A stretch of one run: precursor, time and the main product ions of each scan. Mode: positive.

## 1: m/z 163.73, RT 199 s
#M/Z I
149.61 1000
133.73 450
104.83 275
116.77 182
106.87 177
131.66 172
148.63 172
89.81 155
163.84 105
106.13 94
144.99 89
118.88 63
128.42 45
130.69 39
72.86 38
98.53 37
103.65 37
88.56 30

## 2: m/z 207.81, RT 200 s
#M/Z I
190.08 1000
207.99 878
193.68 872
110.65 553
192.72 468
179.82 432
190.89 423
149.21 355
188.99 350
198.84 315
146.77 269
172.77 217
161.44 205
72.54 197
174.79 188
119.62 179
150.89 139
135.65 123
204.00 83
105.56 71

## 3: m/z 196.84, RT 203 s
#M/Z I
163.69 1000
180.96 560
178.75 443
181.68 298
136.70 180
164.64 171
182.70 138
179.58 84
122.97 81
150.98 67
126.82 65
110.21 65
108.87 53
82.72 45
124.66 39

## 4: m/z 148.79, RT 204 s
#M/Z I
116.66 1000
134.42 327
130.99 321
135.70 242
130.20 168
116.01 122
84.78 113
120.72 77
102.52 65
104.46 60
105.30 53
115.21 49
75.53 36

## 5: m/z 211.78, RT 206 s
#M/Z I
148.89 1000
165.06 666
194.77 349
149.99 336
193.85 271
178.90 218
164.30 159
176.68 155
122.85 144
192.67 141
132.65 126
183.31 69
166.83 65
158.30 64
109.30 58
146.39 31

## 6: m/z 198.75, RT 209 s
#M/Z I
166.71 1000
184.62 662
180.66 525
179.62 230
134.69 173
155.28 169
152.89 151
94.94 107
164.95 94
166.07 88
84.80 86
110.07 82
198.38 68
113.88 66
96.78 62
140.92 53
161.77 48
170.91 45
144.84 39
110.74 38

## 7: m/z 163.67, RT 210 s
#M/Z I
130.34 1000
104.86 992
106.65 843
149.70 730
131.83 623
88.74 599
144.65 536
148.63 326
72.66 304
146.84 252
133.95 228
126.82 218
100.81 184
163.94 138
119.66 136
116.71 102
133.32 99
123.09 84
161.73 50

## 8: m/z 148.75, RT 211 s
#M/Z I
116.56 1000
134.42 935
130.68 204
121.19 114
148.81 101
101.74 75
114.77 54
133.12 39
106.75 31

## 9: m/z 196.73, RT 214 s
#M/Z I
163.72 1000
181.47 577
178.79 281
164.66 172
182.45 157
161.38 38
162.82 33

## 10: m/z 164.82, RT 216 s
#M/Z I
149.73 1000
132.68 324
146.76 227
133.67 223
150.57 210
136.68 93
102.72 81
107.80 74
89.70 69
121.13 54
119.70 31

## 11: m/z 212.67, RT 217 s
#M/Z I
194.78 1000
150.01 398
176.89 392
180.91 368
176.04 366
193.59 312
197.71 284
143.62 190
159.09 184
82.87 162
106.72 144
120.67 134
128.70 127
212.69 124
133.04 90
137.01 87
150.75 83
198.71 78
167.20 61

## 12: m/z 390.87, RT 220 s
#M/Z I
148.93 1000
166.75 619
278.74 505
260.11 228
357.49 196
380.56 149
348.71 132
298.72 128
257.81 94
376.43 88
241.75 67
166.14 65
163.03 60
260.97 50

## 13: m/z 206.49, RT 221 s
#M/Z I
206.24 1000
179.05 571
188.82 315
192.76 237
170.75 195
143.03 124
101.00 85
176.79 72
177.55 67
191.60 65
149.10 45

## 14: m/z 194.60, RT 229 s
#M/Z I
179.58 1000
161.63 902
176.73 426
159.77 134
138.04 126
72.84 83
150.90 81
177.77 79
180.63 77
160.96 64
134.81 54
162.70 40

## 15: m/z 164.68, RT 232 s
#M/Z I
149.53 1000
133.73 460
150.57 443
131.68 368
132.73 272
119.73 204
146.37 178
90.08 161
135.70 65
117.51 58
58.86 58
104.81 57
103.24 49
136.55 43
120.37 42
118.64 36
164.66 30

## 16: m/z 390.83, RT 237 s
#M/Z I
149.03 1000
166.66 300
278.78 217
278.07 139
147.63 87
132.67 85
269.88 72
242.89 46

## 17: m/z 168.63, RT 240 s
#M/Z I
150.79 1000
154.53 145
80.86 66
94.61 56
106.57 55
93.49 39
95.25 37
149.63 34
104.62 31

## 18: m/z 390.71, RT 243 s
#M/Z I
148.95 1000
278.77 472
360.09 262
166.87 237
390.52 166
259.97 151
116.97 125
344.09 118
316.19 79
297.86 73
367.48 57
277.97 54
371.93 50
151.95 49
327.55 32

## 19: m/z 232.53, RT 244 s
#M/Z I
214.77 1000
174.62 221
146.84 216
178.93 211
168.03 76
186.92 76

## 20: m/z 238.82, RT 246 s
#M/Z I
162.92 1000
223.57 124
202.72 119
146.42 115
136.95 93
238.71 79
224.77 75
191.55 70
116.93 62
193.73 55
221.88 46
122.92 44
196.87 32

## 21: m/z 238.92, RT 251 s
#M/Z I
162.73 1000
233.84 156
220.82 150
150.71 126
224.44 120
194.76 93
193.00 88
178.89 85
132.45 75
226.81 62
197.04 41

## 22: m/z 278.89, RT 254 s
#M/Z I
204.76 1000
148.96 752
204.10 325
260.80 152
152.69 127
233.04 112
264.63 108
123.03 106
235.95 88
262.04 54
221.57 46
112.45 46
166.75 34

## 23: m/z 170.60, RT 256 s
#M/Z I
152.79 1000
143.02 343
151.68 232
133.85 213
124.05 151
97.13 125
70.75 119
99.11 111
125.62 85
124.83 82
112.56 68
138.79 66
94.55 61
126.73 38
153.73 34

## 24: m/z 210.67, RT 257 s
#M/Z I
148.85 1000
192.82 882
177.83 419
174.77 300
195.37 238
178.97 195
118.77 187
164.97 177
84.60 146
148.18 123
163.68 76
146.94 69
196.72 68
152.76 67
94.96 65
169.29 54

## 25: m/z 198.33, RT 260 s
#M/Z I
165.72 1000
180.62 699
184.76 427
167.06 409
183.40 340
84.63 328
144.72 309
162.04 236
179.85 159
167.79 103
120.80 72
169.78 49

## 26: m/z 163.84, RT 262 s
#M/Z I
149.68 1000
106.78 740
105.83 460
148.58 424
133.68 388
104.84 385
119.64 384
131.75 349
117.75 268
88.86 252
146.68 134
144.77 125
145.83 102
134.95 99
89.72 83
121.93 76
100.90 71
118.79 50

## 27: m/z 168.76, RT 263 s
#M/Z I
150.66 1000
154.61 256
132.73 214
122.96 113
106.99 106
168.96 79
131.77 76
153.30 58
84.67 46
93.13 40
136.83 40
152.11 38

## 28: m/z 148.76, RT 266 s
#M/Z I
116.70 1000
134.53 371
133.68 263
106.77 158
129.61 118
72.77 104
104.89 94
138.59 89
148.50 69
132.66 59
130.73 33

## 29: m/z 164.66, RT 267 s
#M/Z I
149.70 1000
150.55 337
133.67 304
117.66 221
163.10 187
131.46 174
99.65 133
119.67 131
148.67 112
104.92 100
132.80 80
164.69 79
107.54 77
135.64 76
152.08 57
103.06 46
58.73 43
118.67 30

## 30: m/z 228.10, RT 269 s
#M/Z I
210.73 1000
183.27 313
228.34 275
208.73 236
191.03 177
81.12 166
218.64 155
195.91 142
163.68 142
217.84 124
164.83 123
88.28 92
184.54 76
199.71 51
181.90 49
186.81 33

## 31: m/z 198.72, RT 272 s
#M/Z I
180.83 1000
198.58 573
166.74 549
168.89 429
152.77 359
170.29 294
184.49 294
162.60 266
179.77 182
110.87 152
183.52 144
147.82 131
80.83 120
143.57 114
182.43 112
165.75 109
148.62 86
164.82 69
163.46 56

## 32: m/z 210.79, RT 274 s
#M/Z I
148.94 1000
192.69 467
174.89 190
177.67 175
195.54 170
191.62 128
176.67 69
183.03 65
139.09 59
108.75 55
175.66 54
165.04 45
90.98 43
155.03 42
136.89 35

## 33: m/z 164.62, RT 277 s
#M/Z I
149.62 1000
133.67 448
150.57 377
146.79 188
131.83 178
104.85 127
145.90 100
134.59 97
122.93 91
164.66 83
119.60 61
120.66 47
116.94 46
105.73 44

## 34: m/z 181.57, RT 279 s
#M/Z I
162.72 1000
123.02 589
164.75 348
167.27 304
166.30 287
90.71 267
148.13 203
94.93 138
118.48 137
104.86 120
135.77 119
149.26 98
155.90 72
146.58 70
163.61 44
98.75 36

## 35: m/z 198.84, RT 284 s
#M/Z I
166.48 1000
180.95 702
184.63 310
94.99 290
164.34 198
162.50 196
181.57 194
110.80 169
134.40 105
120.87 61
199.04 59
140.47 49
183.85 41
180.34 41
122.79 38
175.07 37
154.70 30

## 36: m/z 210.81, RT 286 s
#M/Z I
148.93 1000
192.45 756
178.79 251
175.78 186
195.26 139
148.07 116
152.63 103
132.53 98
96.81 96
108.92 92
136.65 82
126.28 76
151.18 71
163.74 58
87.01 55
165.98 54
174.80 49
140.65 48
196.20 48
182.75 39
95.42 31

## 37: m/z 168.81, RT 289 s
#M/Z I
150.78 1000
153.82 292
105.73 222
154.63 167
132.81 114
149.74 79
122.98 62
126.58 62
98.83 49
151.89 47
98.07 36
56.44 33

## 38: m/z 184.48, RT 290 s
#M/Z I
166.53 1000
148.62 173
138.96 106
70.76 89
106.92 88
92.77 82
123.97 70
94.86 67
157.15 66
150.85 50
112.63 39

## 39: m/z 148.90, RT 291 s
#M/Z I
116.68 1000
134.51 978
130.69 305
129.70 240
102.32 182
104.64 143
138.68 78
58.98 37
121.04 36

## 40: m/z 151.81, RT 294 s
#M/Z I
134.75 1000
132.80 296
134.05 164
116.61 163
88.76 139
109.01 135
106.88 94
123.01 59
119.37 36
107.97 32
44.55 31

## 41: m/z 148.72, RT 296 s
#M/Z I
116.64 1000
130.79 375
134.56 342
84.83 93
138.56 64
115.07 59
133.86 37
104.77 36

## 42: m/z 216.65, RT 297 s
#M/Z I
198.77 1000
201.62 442
214.57 363
198.13 358
170.65 202
202.41 163
188.69 154
180.77 144
112.89 128
114.85 102
142.54 99
158.52 94
110.63 51
174.97 51
146.80 47
173.17 42
184.86 40
178.96 33

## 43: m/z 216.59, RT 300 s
#M/Z I
198.66 1000
112.91 189
156.83 181
197.09 150
126.74 147
146.90 140
184.86 138
199.77 108
188.01 80
216.37 57
201.67 52
185.57 47

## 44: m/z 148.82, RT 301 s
#M/Z I
116.69 1000
131.01 381
134.43 317
138.76 227
121.21 222
120.10 193
129.67 130

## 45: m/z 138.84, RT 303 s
#M/Z I
120.10 1000
120.83 515
104.34 330
124.03 150
82.79 123
87.87 80
92.66 48
121.92 39

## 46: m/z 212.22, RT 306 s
#M/Z I
194.95 1000
157.04 376
149.83 283
70.98 176
181.81 133
193.77 113
131.57 71
197.47 63
202.58 49
179.60 46
113.12 46

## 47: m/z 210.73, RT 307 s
#M/Z I
148.86 1000
177.64 545
192.80 486
194.27 479
195.76 241
178.73 234
104.89 199
150.91 175
182.81 161
102.68 146
174.41 143
163.69 138
141.75 109
67.60 88
175.98 86
118.47 77
175.03 71
159.35 50
184.73 31

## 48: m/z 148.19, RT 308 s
#M/Z I
134.62 1000
148.18 502
130.76 366
104.89 330
106.83 258
116.41 173
146.61 120
101.98 118
119.12 113
120.92 53

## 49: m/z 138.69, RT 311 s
#M/Z I
120.58 1000
110.54 195
97.94 97
43.78 90
59.72 83
124.70 78
121.67 58
94.48 53
92.83 45

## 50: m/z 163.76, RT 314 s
#M/Z I
149.49 1000
133.57 712
131.58 704
104.91 602
148.56 572
88.84 384
106.88 286
119.76 266
88.21 227
136.00 148
146.05 116
146.67 106
116.77 97
163.77 86
100.64 82
107.76 81
86.67 66
118.38 49
126.71 38

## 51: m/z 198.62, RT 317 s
#M/Z I
181.01 1000
184.41 570
166.80 474
162.69 370
179.90 351
167.61 235
150.57 213
170.88 197
136.75 156
152.73 151
110.55 134
98.84 133
140.69 118
183.39 106
85.81 103
88.95 100
170.02 58
163.95 56
196.49 52
165.60 41

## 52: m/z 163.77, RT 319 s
#M/Z I
149.37 1000
104.88 411
106.43 372
133.70 357
131.69 274
158.73 246
135.21 234
107.03 221
130.70 210
145.79 199
107.85 190
163.71 178
117.67 124
72.72 110
118.86 78
88.85 77
134.46 62
120.69 51

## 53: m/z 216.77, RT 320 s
#M/Z I
198.32 1000
198.93 915
159.88 567
129.15 361
187.33 267
161.00 239
142.92 224
172.31 205
110.67 112
206.52 107
115.82 61
184.90 57

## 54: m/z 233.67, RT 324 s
#M/Z I
204.49 1000
216.40 387
134.78 164
214.95 160
170.76 152
99.97 131
205.30 120
171.82 104
218.55 47

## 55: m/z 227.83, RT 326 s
#M/Z I
210.75 1000
209.27 276
217.82 212
228.10 194
162.76 185
121.08 92
200.15 87
69.78 71
84.75 52
196.08 44
191.05 41
171.24 40
168.53 34

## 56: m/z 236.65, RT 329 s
#M/Z I
218.80 1000
190.69 709
226.81 577
187.74 416
218.03 411
195.06 220
114.88 207
192.47 167
193.14 144
236.88 137
175.55 87
142.82 80
208.59 60

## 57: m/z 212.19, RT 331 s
#M/Z I
194.12 1000
135.27 642
192.76 436
127.74 401
175.46 396
176.45 394
194.86 261
185.15 226
163.71 137
122.03 121
202.86 98
211.90 52
149.87 38

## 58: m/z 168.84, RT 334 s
#M/Z I
150.83 1000
150.14 173
136.78 158
132.91 145
106.82 87
154.38 77
131.59 76
148.30 58
111.03 51
122.76 42

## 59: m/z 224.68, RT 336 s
#M/Z I
206.90 1000
188.84 341
177.85 184
166.86 157
110.02 125
210.85 100
191.89 88
207.74 70
127.04 66
194.81 57
178.66 38
164.46 33
161.43 31

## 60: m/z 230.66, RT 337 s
#M/Z I
213.04 1000
174.75 623
213.78 584
217.00 331
181.73 240
166.90 181
131.89 138
219.97 128
215.86 111
198.81 89
150.81 63

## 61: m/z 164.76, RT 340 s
#M/Z I
149.58 1000
150.59 513
133.54 463
117.66 182
131.78 160
107.87 95
105.25 84
119.89 81
151.75 68
145.89 48
89.62 41
147.04 37

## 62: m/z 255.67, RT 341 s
#M/Z I
236.94 1000
239.06 596
192.45 223
209.86 179
241.44 171
240.23 149
223.52 135
190.64 94
237.65 89
96.96 88
194.98 83
227.01 83
137.36 61
220.41 49
201.87 33

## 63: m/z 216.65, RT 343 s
#M/Z I
198.46 1000
202.42 391
207.92 311
96.92 173
147.10 165
199.72 131
140.62 126
186.48 113
107.63 107
174.68 105
110.68 90
128.85 88
180.94 77
199.12 74
170.83 64
104.72 40
159.88 32

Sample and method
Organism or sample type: Pseudomonas aeruginosa
Instrument: LCQ Advantage
Preparation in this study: Culture extracts fractionated into seven fractions (A-G), each run in triplicate; LC-MS/MS on an LCQ Advantage ion trap.
Strain: PA14
Treatment: untreated
Title: Biofilm inhibitor taurolithocholic acid alters colony morphology, specialized metabolism, and virulence of Pseudomonas aeruginosa
Keywords: Bile acids, biofilms, taurolithocholic acid
Accession: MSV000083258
